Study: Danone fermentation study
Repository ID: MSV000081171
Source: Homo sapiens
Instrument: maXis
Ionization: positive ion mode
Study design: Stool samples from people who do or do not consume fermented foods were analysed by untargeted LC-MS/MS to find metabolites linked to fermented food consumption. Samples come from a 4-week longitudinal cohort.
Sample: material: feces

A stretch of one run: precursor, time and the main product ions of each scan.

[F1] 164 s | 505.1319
peak m/z intensity
1 89.0588 3
2 181.0500 10
3 182.0655 3
4 261.1154 4
5 267.1582 7
6 270.0616 3
7 432.1053 3
8 502.1226 5
9 503.1353 4
10 505.1327 100

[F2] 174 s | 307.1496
peak m/z intensity
1 147.1136 8
2 209.0511 6
3 277.6957 6
4 284.0308 7
5 291.1541 6
6 305.1218 6
7 305.1417 8
8 305.1789 7
9 305.2140 7
10 307.1512 100

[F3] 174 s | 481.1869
peak m/z intensity
1 124.0755 12
2 137.0592 100
3 251.0650 19
4 265.0916 15
5 285.1057 15
6 297.1119 41
7 315.1178 12
8 421.1672 12
9 433.1639 11
10 479.2260 15

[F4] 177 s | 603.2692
peak m/z intensity
1 209.0497 7
2 227.0599 15
3 245.0704 39
4 263.0805 45
5 264.0874 5
6 281.0929 4
7 415.1639 100
8 416.1674 22
9 417.1676 4
10 433.1739 5

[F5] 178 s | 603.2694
peak m/z intensity
1 209.0519 6
2 227.0590 10
3 245.0677 27
4 261.1070 5
5 263.0801 25
6 365.1432 4
7 406.9807 4
8 415.1649 100
9 416.1658 24
10 433.1741 7

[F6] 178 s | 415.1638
peak m/z intensity
1 163.0344 17
2 165.0563 52
3 207.0650 40
4 227.0600 43
5 245.0698 72
6 251.0935 42
7 263.0815 88
8 357.1359 69
9 358.1397 19
10 415.1643 100

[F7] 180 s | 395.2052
peak m/z intensity
1 130.9901 6
2 188.0978 7
3 220.0576 6
4 225.1069 9
5 251.1001 8
6 338.1223 6
7 339.2015 6
8 393.1920 17
9 393.2284 14
10 395.2009 100

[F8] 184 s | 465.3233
peak m/z intensity
1 109.0995 11
2 125.0970 14
3 151.0362 15
4 261.1094 14
5 264.1248 13
6 267.1751 15
7 283.0736 12
8 356.1805 11
9 463.2811 14
10 465.3247 100

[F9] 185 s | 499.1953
peak m/z intensity
1 137.0657 3
2 246.1428 3
3 251.1109 3
4 335.0993 4
5 411.1735 6
6 477.1296 4
7 495.2350 4
8 496.1537 5
9 497.1824 6
10 499.1952 100

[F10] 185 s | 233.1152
peak m/z intensity
1 105.0710 9
2 160.1101 8
3 183.0303 8
4 194.0690 9
5 196.0380 8
6 197.1186 8
7 201.0786 9
8 202.0826 9
9 215.0266 9
10 233.1126 100

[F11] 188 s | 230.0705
peak m/z intensity
1 95.0503 11
2 105.0335 84
3 106.0373 9
4 149.0574 40
5 150.0630 41
6 178.9993 36
7 181.0366 12
8 197.0119 39
9 215.0221 62
10 230.0708 100

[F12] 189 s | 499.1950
peak m/z intensity
1 125.0605 5
2 151.0388 100
3 152.0419 9
4 153.0553 11
5 169.0499 21
6 185.0807 35
7 295.0798 13
8 313.0925 22
9 314.0934 5
10 499.1921 44

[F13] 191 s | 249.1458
peak m/z intensity
1 119.0842 9
2 148.0753 12
3 149.0073 9
4 159.0654 9
5 187.0735 8
6 191.0746 12
7 205.0320 11
8 217.0128 9
9 220.0926 8
10 249.1450 100

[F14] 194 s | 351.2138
peak m/z intensity
1 152.1007 6
2 181.0468 6
3 235.0997 9
4 285.0637 5
5 293.1315 7
6 294.1447 4
7 335.1982 5
8 349.1663 8
9 349.1967 6
10 351.2148 100

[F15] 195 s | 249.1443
peak m/z intensity
1 93.0218 6
2 149.0207 7
3 165.0564 6
4 181.0349 7
5 189.0487 12
6 205.1003 8
7 215.0303 7
8 221.0682 18
9 247.1750 7
10 249.1468 100

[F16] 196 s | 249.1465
peak m/z intensity
1 79.0526 7
2 146.1080 8
3 158.9951 7
4 178.0743 7
5 189.0545 7
6 191.0835 7
7 199.1061 10
8 215.0264 11
9 226.0767 8
10 249.1441 100

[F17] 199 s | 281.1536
peak m/z intensity
1 107.0501 50
2 121.0664 42
3 133.0651 80
4 134.0674 22
5 147.0797 100
6 148.0810 27
7 161.0959 48
8 187.1108 54
9 262.1444 30
10 281.1510 61

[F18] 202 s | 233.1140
peak m/z intensity
1 105.0323 34
2 131.0373 17
3 170.0953 15
4 173.1390 16
5 191.0472 15
6 197.0063 17
7 199.0138 16
8 210.0999 17
9 215.0278 18
10 233.1169 100

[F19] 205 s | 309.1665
peak m/z intensity
1 91.9624 11
2 161.0944 10
3 165.0556 9
4 212.0954 8
5 217.0724 10
6 245.0515 9
7 263.0780 9
8 307.1522 14
9 307.1914 25
10 309.1675 100

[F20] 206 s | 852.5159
peak m/z intensity
1 233.0643 2
2 283.0523 2
3 319.1091 2
4 361.1209 2
5 407.0409 2
6 706.4299 2
7 707.4490 2
8 807.9985 2
9 808.0179 2
10 852.5107 100

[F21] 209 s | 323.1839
peak m/z intensity
1 123.0774 9
2 125.0841 16
3 145.0597 7
4 183.0961 8
5 185.0893 7
6 223.0332 7
7 227.0568 7
8 300.1552 7
9 321.1669 15
10 323.1812 100

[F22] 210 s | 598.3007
peak m/z intensity
1 161.0617 8
2 184.0730 100
3 283.1553 7
4 337.1021 6
5 338.1193 8
6 339.1225 8
7 375.1709 7
8 407.0591 7
9 595.3422 21
10 598.2983 85

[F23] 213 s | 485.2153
peak m/z intensity
1 101.0717 12
2 109.0668 10
3 114.0929 10
4 157.0660 11
5 173.0808 12
6 215.0186 10
7 249.1093 10
8 254.0625 10
9 265.9068 10
10 485.2175 100

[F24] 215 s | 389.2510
peak m/z intensity
1 155.1089 7
2 177.1350 7
3 179.0765 7
4 191.1177 5
5 215.0629 8
6 217.0737 9
7 339.1112 7
8 369.1374 11
9 387.2518 11
10 389.2502 100

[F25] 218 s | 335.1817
peak m/z intensity
1 105.0311 9
2 149.0616 32
3 150.0614 15
4 177.7976 4
5 247.1254 3
6 278.1169 3
7 301.1009 3
8 333.1681 11
9 333.2042 13
10 335.1843 100

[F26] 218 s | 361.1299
peak m/z intensity
1 105.0328 10
2 133.0267 6
3 149.0584 7
4 163.0745 100
5 164.0804 14
6 215.0190 8
7 286.0924 7
8 325.2098 11
9 333.1280 8
10 336.0587 8

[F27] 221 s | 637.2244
peak m/z intensity
1 105.0327 17
2 235.1403 16
3 245.1283 15
4 325.1682 16
5 325.2061 13
6 335.1845 15
7 337.1057 40
8 365.1467 25
9 635.3454 19
10 637.2256 100

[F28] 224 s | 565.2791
peak m/z intensity
1 153.0500 2
2 249.1466 3
3 251.1222 2
4 251.1608 10
5 336.1853 3
6 337.1050 100
7 338.1085 28
8 339.1077 3
9 365.1335 3
10 563.3568 3

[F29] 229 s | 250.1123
peak m/z intensity
1 105.0337 23
2 134.0440 24
3 165.0219 18
4 179.0031 20
5 182.0493 100
6 213.0992 19
7 215.0253 31
8 229.0508 20
9 231.0522 19
10 250.1091 67

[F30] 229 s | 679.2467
peak m/z intensity
1 337.1064 48
2 338.1099 13
3 365.0724 3
4 365.1361 100
5 366.1397 15
6 367.1428 6
7 367.1730 3
8 520.1403 2
9 552.2504 3
10 645.2947 2

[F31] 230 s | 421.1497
peak m/z intensity
1 129.0637 6
2 152.9989 9
3 165.1372 6
4 269.1774 8
5 331.0900 7
6 331.1752 6
7 401.2461 7
8 403.2404 7
9 419.2382 15
10 421.1490 100

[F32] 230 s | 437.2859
peak m/z intensity
1 251.1695 6
2 260.1219 5
3 274.1516 5
4 334.0927 8
5 389.1241 6
6 417.2541 5
7 423.0594 5
8 435.2333 16
9 435.2712 21
10 437.2874 100

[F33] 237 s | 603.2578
peak m/z intensity
1 163.0398 2
2 185.0656 3
3 261.1104 16
4 262.1164 4
5 365.0155 2
6 365.1371 100
7 365.1886 3
8 366.1399 17
9 367.2097 3
10 368.2268 2

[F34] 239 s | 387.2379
peak m/z intensity
1 120.0928 13
2 125.0969 39
3 151.1165 19
4 245.1403 11
5 269.1104 12
6 285.3559 13
7 350.2096 12
8 385.1234 22
9 385.2552 20
10 387.2409 100

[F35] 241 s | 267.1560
peak m/z intensity
1 105.0440 3
2 125.1345 4
3 177.1288 4
4 199.0047 4
5 207.1427 4
6 241.9592 4
7 245.0456 8
8 252.1162 3
9 265.0470 4
10 267.1573 100

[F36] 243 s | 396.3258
peak m/z intensity
1 81.0676 3
2 123.0454 3
3 147.0475 3
4 175.0374 3
5 179.0015 3
6 227.1097 3
7 245.1208 3
8 263.2065 3
9 377.1847 4
10 396.3279 100

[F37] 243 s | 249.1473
peak m/z intensity
1 116.1029 10
2 120.0776 12
3 135.1200 9
4 158.0690 8
5 171.0593 11
6 184.0893 8
7 206.1558 9
8 215.0959 10
9 224.9476 10
10 249.1467 100

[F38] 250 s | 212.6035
peak m/z intensity
1 99.0418 10
2 105.0334 26
3 119.0840 8
4 142.0576 9
5 149.0230 9
6 149.0591 100
7 185.0968 12
8 187.0143 8
9 191.9122 8
10 193.1018 11

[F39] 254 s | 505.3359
peak m/z intensity
1 81.0689 6
2 133.1061 4
3 137.0971 8
4 145.1029 4
5 165.0940 4
6 166.1752 5
7 183.1017 5
8 485.3203 4
9 503.3074 11
10 505.3326 100

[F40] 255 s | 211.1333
peak m/z intensity
1 81.0349 14
2 105.0319 32
3 125.0973 8
4 147.1184 15
5 149.0593 100
6 149.0987 11
7 175.1138 8
8 193.1254 30
9 196.0828 8
10 211.1303 53

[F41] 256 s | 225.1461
peak m/z intensity
1 123.0635 7
2 132.9666 7
3 139.1107 7
4 166.0603 8
5 167.1063 8
6 171.0867 8
7 191.1378 7
8 193.1072 11
9 202.1042 16
10 225.1459 100

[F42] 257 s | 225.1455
peak m/z intensity
1 83.0862 7
2 99.0800 8
3 109.0409 9
4 130.0455 9
5 149.0334 10
6 202.1050 13
7 207.1448 9
8 208.0431 8
9 219.0828 9
10 225.1456 100

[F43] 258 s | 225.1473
peak m/z intensity
1 135.0807 15
2 150.0563 12
3 162.0355 11
4 165.1287 11
5 183.0288 13
6 187.9322 12
7 202.0980 17
8 203.1099 12
9 207.1418 21
10 225.1459 100

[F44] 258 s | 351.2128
peak m/z intensity
1 95.0872 6
2 99.0819 4
3 164.9613 5
4 191.1061 4
5 225.1229 6
6 228.2047 5
7 244.0910 5
8 261.1885 5
9 349.1945 14
10 351.2143 100

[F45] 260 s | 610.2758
peak m/z intensity
1 120.0807 26
2 208.1323 13
3 221.0910 20
4 267.1544 10
5 277.0439 11
6 293.1719 12
7 293.2120 11
8 337.1064 100
9 338.1078 23
10 428.2172 16

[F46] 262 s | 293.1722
peak m/z intensity
1 93.0707 72
2 95.0866 60
3 111.0822 75
4 123.0400 70
5 124.0449 43
6 165.0891 51
7 177.0885 66
8 183.0977 100
9 195.1365 50
10 275.1969 98

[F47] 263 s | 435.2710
peak m/z intensity
1 209.1287 4
2 230.1461 4
3 261.1242 5
4 293.1370 4
5 333.1982 4
6 379.2653 6
7 381.2838 4
8 433.2484 27
9 433.2993 5
10 435.2720 100

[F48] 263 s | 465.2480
peak m/z intensity
1 190.1732 13
2 247.1374 15
3 249.1108 46
4 305.1429 31
5 379.2521 13
6 404.1522 13
7 421.2997 14
8 427.5207 13
9 463.2611 31
10 465.2462 100

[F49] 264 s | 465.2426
peak m/z intensity
1 173.0979 11
2 246.0744 9
3 249.1167 9
4 305.1343 12
5 349.2076 8
6 458.2426 8
7 463.2099 11
8 463.2639 15
9 463.2919 12
10 465.2465 100

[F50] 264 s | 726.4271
peak m/z intensity
1 290.1563 14
2 316.2654 14
3 337.1072 13
4 338.1165 12
5 415.2044 14
6 418.2598 17
7 422.4022 17
8 478.2686 96
9 479.2769 50
10 726.4208 100

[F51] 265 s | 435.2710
peak m/z intensity
1 133.1020 6
2 135.1185 6
3 177.1024 6
4 229.1435 7
5 337.1046 6
6 354.9283 6
7 365.1988 6
8 379.3256 5
9 433.2523 19
10 435.2697 100

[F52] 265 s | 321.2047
peak m/z intensity
1 143.0954 10
2 181.0844 9
3 186.0746 9
4 189.1095 8
5 192.0942 9
6 197.1190 8
7 301.1063 9
8 304.0353 10
9 319.2106 20
10 321.2050 100

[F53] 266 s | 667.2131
peak m/z intensity
1 227.0841 4
2 337.1054 63
3 338.1120 8
4 351.2150 5
5 353.1013 100
6 353.2337 8
7 354.1009 16
8 367.1813 4
9 514.3904 4
10 665.4268 7

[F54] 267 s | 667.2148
peak m/z intensity
1 241.1039 4
2 337.1034 51
3 338.1083 5
4 349.1948 4
5 353.0996 100
6 353.2275 6
7 354.1004 21
8 355.1074 7
9 379.1799 4
10 665.3783 3

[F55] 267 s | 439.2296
peak m/z intensity
1 93.0716 9
2 109.1018 9
3 129.0237 7
4 183.1452 9
5 251.1234 9
6 325.2085 8
7 338.1556 7
8 375.1772 8
9 437.2840 14
10 439.2334 100

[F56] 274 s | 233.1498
peak m/z intensity
1 79.0564 73
2 105.0320 42
3 131.0807 38
4 135.1083 40
5 149.0935 48
6 150.1220 58
7 197.0114 96
8 209.0559 50
9 211.1038 92
10 215.0273 100

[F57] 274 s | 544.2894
peak m/z intensity
1 117.0915 66
2 175.1388 19
3 176.1429 22
4 210.2204 37
5 286.0723 24
6 337.1037 100
7 338.1017 18
8 452.2561 21
9 541.3056 21
10 544.2866 62

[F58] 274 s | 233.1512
peak m/z intensity
1 105.0318 15
2 133.0699 7
3 133.8969 9
4 176.1020 6
5 199.9294 8
6 215.0205 20
7 218.1198 9
8 221.0564 9
9 223.0544 7
10 233.1521 100

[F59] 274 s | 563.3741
peak m/z intensity
1 149.0577 2
2 199.0683 3
3 308.1724 3
4 337.1041 5
5 353.1091 2
6 371.1614 3
7 461.1496 3
8 561.2744 3
9 561.3400 6
10 563.3729 100

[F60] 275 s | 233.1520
peak m/z intensity
1 105.0343 14
2 106.0758 5
3 144.0656 7
4 192.0900 5
5 197.0117 7
6 205.0735 6
7 210.0815 5
8 215.0220 9
9 231.0874 6
10 233.1503 100

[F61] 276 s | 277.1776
peak m/z intensity
1 105.0328 7
2 129.0684 6
3 145.0154 7
4 187.1649 6
5 189.1317 6
6 192.1072 6
7 202.1100 5
8 267.1507 6
9 275.2784 13
10 277.1753 100

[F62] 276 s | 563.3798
peak m/z intensity
1 149.0643 3
2 171.1036 3
3 215.1286 4
4 233.0803 4
5 337.1088 7
6 344.2022 3
7 447.2759 4
8 561.2707 3
9 561.3323 4
10 563.3747 100

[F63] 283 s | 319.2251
peak m/z intensity
1 136.9341 9
2 150.0673 7
3 151.0661 9
4 189.1210 8
5 191.1858 8
6 228.0999 9
7 301.1669 9
8 301.2200 8
9 317.1794 7
10 319.2266 100

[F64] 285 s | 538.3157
peak m/z intensity
1 151.1109 9
2 220.0965 9
3 227.1319 10
4 337.1054 16
5 520.2896 8
6 535.3207 19
7 535.3857 17
8 536.3256 10
9 536.3610 9
10 538.3166 100

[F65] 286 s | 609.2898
peak m/z intensity
1 123.0399 15
2 293.1747 17
3 321.2284 14
4 337.0927 15
5 338.2424 13
6 365.1337 48
7 421.1940 13
8 542.2540 18
9 607.3439 17
10 609.2869 100

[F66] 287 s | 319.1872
peak m/z intensity
1 109.1004 9
2 129.0462 9
3 149.0544 10
4 155.0722 10
5 225.1074 13
6 265.1420 10
7 301.2126 22
8 315.1529 9
9 317.1754 15
10 319.1884 100

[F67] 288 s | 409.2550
peak m/z intensity
1 133.0966 7
2 211.1416 8
3 263.0888 7
4 277.2192 7
5 372.7558 8
6 391.2474 7
7 393.2777 7
8 407.1985 7
9 407.2382 11
10 409.2535 100

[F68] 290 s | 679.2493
peak m/z intensity
1 149.0590 3
2 335.2188 5
3 337.0665 3
4 337.1057 46
5 338.1084 14
6 365.1372 100
7 366.1390 21
8 367.1424 5
9 367.1771 3
10 646.2941 2

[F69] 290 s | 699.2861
peak m/z intensity
1 365.1140 15
2 395.2022 15
3 503.2476 29
4 562.2548 36
5 563.2657 35
6 564.2700 20
7 696.2888 17
8 697.2920 16
9 697.4317 14
10 699.2936 100

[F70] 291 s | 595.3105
peak m/z intensity
1 107.0895 11
2 177.0534 10
3 279.1543 14
4 337.1060 31
5 592.4039 21
6 593.1618 12
7 593.3200 16
8 593.3559 20
9 593.4466 11
10 595.3097 100

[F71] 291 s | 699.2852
peak m/z intensity
1 337.1021 12
2 350.1487 11
3 444.2313 9
4 459.2252 8
5 503.2430 18
6 562.2600 51
7 563.2697 27
8 564.2540 9
9 697.3035 8
10 699.2881 100

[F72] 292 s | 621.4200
peak m/z intensity
1 135.0802 7
2 304.1339 5
3 307.0962 9
4 308.0922 4
5 323.0184 4
6 337.1051 9
7 608.3442 4
8 618.4002 5
9 619.3850 9
10 621.4197 100

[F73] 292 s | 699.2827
peak m/z intensity
1 387.2518 16
2 407.0523 11
3 503.2398 25
4 504.2395 24
5 562.2527 21
6 563.2670 14
7 564.2707 14
8 621.3548 11
9 697.3414 48
10 699.2819 100

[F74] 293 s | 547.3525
peak m/z intensity
1 125.0965 40
2 217.1413 29
3 227.1283 20
4 337.1048 100
5 338.1033 21
6 359.2449 38
7 369.2243 23
8 387.2343 82
9 529.3366 43
10 530.3439 22

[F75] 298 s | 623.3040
peak m/z intensity
1 209.0770 10
2 233.0803 11
3 334.2099 9
4 366.1626 9
5 415.9967 9
6 421.2202 9
7 620.4045 10
8 621.2862 9
9 621.4230 39
10 623.3055 100

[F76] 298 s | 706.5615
peak m/z intensity
1 149.0610 17
2 316.2852 88
3 317.2863 25
4 337.1076 16
5 365.0840 16
6 365.1349 100
7 366.1355 29
8 407.0678 11
9 414.2637 11
10 703.4339 14

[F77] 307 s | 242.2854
peak m/z intensity
1 85.0805 5
2 93.0695 6
3 141.0734 5
4 146.0011 7
5 153.0932 7
6 178.9985 7
7 199.1713 8
8 207.1678 5
9 242.2868 100

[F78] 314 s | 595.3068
peak m/z intensity
1 115.0813 7
2 124.0487 6
3 223.1124 7
4 311.1290 8
5 407.2010 9
6 421.1776 8
7 437.1982 6
8 451.0645 7
9 593.3243 24
10 595.3050 100

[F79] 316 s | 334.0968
peak m/z intensity
1 105.0334 15
2 106.0367 1
3 149.0597 100
4 150.0633 12
5 151.0659 1
6 179.0015 2
7 197.0125 3
8 215.0226 5
9 334.0979 32

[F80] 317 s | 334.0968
peak m/z intensity
1 105.0331 16
2 149.0595 100
3 150.0631 14
4 151.0664 1
5 160.9904 1
6 179.0023 1
7 197.0133 4
8 215.0249 5
9 334.0969 32

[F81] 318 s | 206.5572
peak m/z intensity
1 75.0413 12
2 77.0403 13
3 105.0326 100
4 125.0719 11
5 146.1625 11
6 165.1179 21
7 179.0052 15
8 195.0521 29
9 197.0124 34
10 204.0546 11

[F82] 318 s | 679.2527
peak m/z intensity
1 334.0944 1
2 337.1047 43
3 338.1092 9
4 365.0688 2
5 365.1352 100
6 365.3007 1
7 366.1394 22
8 367.1383 4
9 519.2925 1
10 677.4530 3

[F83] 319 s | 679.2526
peak m/z intensity
1 127.8916 1
2 184.0760 1
3 313.1677 1
4 337.1060 49
5 338.1094 14
6 364.2590 1
7 365.1368 100
8 366.1379 22
9 367.1411 4
10 677.4410 3

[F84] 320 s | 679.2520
peak m/z intensity
1 263.2275 2
2 337.1039 43
3 338.1079 10
4 355.2812 2
5 361.2326 5
6 365.1359 100
7 366.1384 21
8 367.1442 2
9 367.1921 2
10 677.4440 3

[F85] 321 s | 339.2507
peak m/z intensity
1 337.1047 100
2 339.2498 16

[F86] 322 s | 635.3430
peak m/z intensity
1 267.0558 4
2 299.2603 4
3 319.2249 11
4 323.1764 4
5 337.0375 4
6 337.1062 100
7 338.1121 16
8 359.0305 4
9 633.3611 6
10 635.3422 34

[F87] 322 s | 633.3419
peak m/z intensity
1 159.0777 4
2 181.1237 5
3 319.1891 6
4 319.2269 15
5 320.2289 6
6 337.1049 100
7 338.1060 16
8 373.2019 4
9 631.3528 4
10 631.4070 7

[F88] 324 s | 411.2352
peak m/z intensity
1 84.0798 16
2 127.1110 8
3 135.1200 9
4 138.0185 15
5 149.0568 13
6 179.0435 10
7 314.1144 9
8 395.2768 10
9 409.2551 16
10 411.2400 100

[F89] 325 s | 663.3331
peak m/z intensity
1 189.1149 6
2 337.1031 40
3 349.2015 8
4 351.2226 7
5 353.0798 5
6 353.0973 7
7 365.1320 12
8 463.2835 6
9 475.2377 9
10 663.3387 100

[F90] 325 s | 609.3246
peak m/z intensity
1 135.1135 10
2 211.0891 8
3 227.1303 8
4 337.1019 23
5 357.1961 9
6 437.2078 13
7 530.0495 9
8 607.3196 9
9 607.4083 28
10 609.3298 100

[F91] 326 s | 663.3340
peak m/z intensity
1 227.1275 10
2 249.1087 6
3 337.1063 100
4 338.1103 9
5 351.2065 5
6 353.0981 7
7 365.1380 9
8 437.2131 8
9 475.2290 9
10 663.3367 93

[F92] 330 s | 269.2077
peak m/z intensity
1 121.1026 6
2 175.0295 5
3 181.0581 7
4 194.1155 7
5 205.1928 6
6 228.9762 5
7 231.9404 6
8 241.1477 8
9 267.1541 13
10 269.2096 100

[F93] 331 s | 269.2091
peak m/z intensity
1 95.0811 11
2 162.1421 8
3 190.1626 8
4 194.0892 8
5 228.9116 6
6 228.9789 8
7 246.1400 15
8 249.0602 13
9 267.1547 7
10 269.2103 100

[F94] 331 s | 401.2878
peak m/z intensity
1 125.0234 4
2 131.0845 5
3 145.0677 8
4 163.0726 5
5 174.9632 5
6 298.7906 5
7 354.4029 5
8 399.2786 7
9 399.3525 4
10 401.2892 100

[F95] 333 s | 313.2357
peak m/z intensity
1 105.0339 8
2 118.0360 3
3 149.0602 100
4 150.0666 6
5 175.1005 3
6 277.2124 3
7 279.2242 3
8 293.2122 24
9 294.2166 9
10 313.2342 84

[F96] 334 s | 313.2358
peak m/z intensity
1 80.0609 2
2 81.0742 2
3 105.0329 18
4 108.0922 3
5 149.0599 90
6 247.2168 2
7 279.2309 5
8 293.2109 8
9 294.2007 2
10 313.2339 100

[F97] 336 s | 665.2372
peak m/z intensity
1 100.0904 4
2 213.1125 4
3 337.1050 100
4 337.2747 5
5 338.1105 21
6 339.0984 5
7 351.1190 94
8 352.1272 24
9 353.1991 7
10 663.3568 6

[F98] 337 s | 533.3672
peak m/z intensity
1 172.9561 4
2 249.1494 3
3 259.1691 3
4 291.1976 3
5 343.1928 3
6 394.3696 4
7 530.3638 5
8 531.2708 6
9 531.3692 23
10 533.3712 100

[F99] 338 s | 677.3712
peak m/z intensity
1 177.1678 3
2 333.2069 4
3 337.1030 48
4 338.1019 13
5 365.1373 100
6 366.1347 18
7 367.1394 3
8 373.8682 2
9 515.3316 3
10 677.3665 26

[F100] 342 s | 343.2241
peak m/z intensity
1 105.0325 25
2 137.1015 4
3 163.0760 100
4 164.0798 13
5 178.0845 3
6 193.0268 3
7 260.1553 3
8 297.1256 3
9 341.1545 4
10 343.2267 71
